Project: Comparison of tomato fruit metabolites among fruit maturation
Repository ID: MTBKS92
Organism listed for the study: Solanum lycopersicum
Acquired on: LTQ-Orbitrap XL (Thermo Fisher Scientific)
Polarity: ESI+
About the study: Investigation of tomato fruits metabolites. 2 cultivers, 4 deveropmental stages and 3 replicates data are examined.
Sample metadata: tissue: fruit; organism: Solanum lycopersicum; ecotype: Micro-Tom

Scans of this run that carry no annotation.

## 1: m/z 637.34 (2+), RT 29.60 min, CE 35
{384.79 (32%) 391.65 (39%) 399.96 (23%) 415.54 (18%) 416.19 (47%) 481.35 (21%) 546.67 (42%) 547.69 (16%) 561.99 (42%) 577.04 (23%) 628.17 (23%) 637.00 (40%) 800.21 (100%) 801.32 (47%)}

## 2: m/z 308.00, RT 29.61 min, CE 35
{265.69 (3%) 279.78 (1%) 307.69 (100%)}

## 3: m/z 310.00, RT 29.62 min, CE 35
{267.62 (3%) 281.86 (1%) 291.88 (1%) 309.68 (100%)}

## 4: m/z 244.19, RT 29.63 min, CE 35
{225.85 (100%) 243.84 (79%)}

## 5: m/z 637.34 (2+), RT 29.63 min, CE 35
{384.87 (30%) 391.41 (21%) 416.04 (51%) 417.15 (14%) 456.53 (14%) 481.05 (21%) 547.30 (42%) 562.16 (56%) 577.27 (17%) 619.11 (20%) 627.88 (15%) 637.03 (33%) 800.24 (100%) 801.30 (41%)}

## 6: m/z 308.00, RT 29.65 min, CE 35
{265.64 (3%) 307.72 (100%)}

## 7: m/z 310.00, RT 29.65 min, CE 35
{267.66 (3%) 281.74 (1%) 309.68 (100%)}

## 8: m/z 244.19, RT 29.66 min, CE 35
{225.86 (100%)}

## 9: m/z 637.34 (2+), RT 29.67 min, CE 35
{384.84 (33%) 391.51 (22%) 400.47 (14%) 416.04 (64%) 456.44 (18%) 481.08 (33%) 546.77 (40%) 547.56 (13%) 562.03 (38%) 562.64 (19%) 619.17 (13%) 637.06 (37%) 800.21 (100%) 801.28 (42%)}

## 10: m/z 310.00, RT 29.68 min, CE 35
{267.69 (3%) 281.73 (1%) 309.74 (100%)}

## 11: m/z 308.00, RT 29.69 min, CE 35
{265.67 (3%) 279.82 (1%) 307.69 (100%)}

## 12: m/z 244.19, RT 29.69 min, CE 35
{225.88 (100%)}

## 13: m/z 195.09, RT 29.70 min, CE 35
{176.86 (1%) 194.80 (100%)}

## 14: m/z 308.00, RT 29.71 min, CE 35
{265.70 (3%) 289.87 (1%) 307.70 (100%)}

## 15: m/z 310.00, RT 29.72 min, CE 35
{267.65 (3%) 281.81 (1%) 291.91 (1%) 309.71 (100%)}

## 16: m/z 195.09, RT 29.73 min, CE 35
{107.06 (1%) 120.90 (1%) 130.93 (1%) 134.95 (1%) 159.01 (1%) 166.81 (1%) 176.79 (1%) 180.86 (1%) 194.73 (100%)}

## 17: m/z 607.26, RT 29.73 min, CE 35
{396.06 (1%) 607.06 (100%)}

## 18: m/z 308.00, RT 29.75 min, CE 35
{265.62 (3%) 307.70 (100%)}

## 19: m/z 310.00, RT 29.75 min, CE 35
{267.66 (3%) 281.78 (1%) 292.11 (1%) 309.64 (100%)}

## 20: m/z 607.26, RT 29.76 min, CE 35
{395.03 (1%) 395.97 (1%) 607.05 (100%)}

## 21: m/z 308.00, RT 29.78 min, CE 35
{265.72 (3%) 279.81 (1%) 307.69 (100%)}

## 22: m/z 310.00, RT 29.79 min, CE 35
{267.61 (3%) 281.83 (1%) 291.91 (1%) 309.69 (100%)}

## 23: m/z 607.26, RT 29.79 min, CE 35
{396.04 (1%) 607.03 (100%)}

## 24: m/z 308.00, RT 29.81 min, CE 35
{265.70 (3%) 307.74 (100%)}

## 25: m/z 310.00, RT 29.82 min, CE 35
{241.84 (1%) 267.63 (3%) 268.77 (1%) 281.76 (1%) 291.80 (1%) 292.82 (1%) 309.64 (100%)}

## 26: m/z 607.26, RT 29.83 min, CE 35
{607.00 (100%)}

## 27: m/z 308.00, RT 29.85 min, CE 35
{265.61 (3%) 279.70 (1%) 307.67 (100%)}

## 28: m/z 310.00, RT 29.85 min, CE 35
{267.69 (3%) 309.69 (100%)}

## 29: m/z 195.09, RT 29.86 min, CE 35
{194.78 (100%)}

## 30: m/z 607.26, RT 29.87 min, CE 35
{395.14 (1%) 396.00 (1%) 607.00 (100%)}
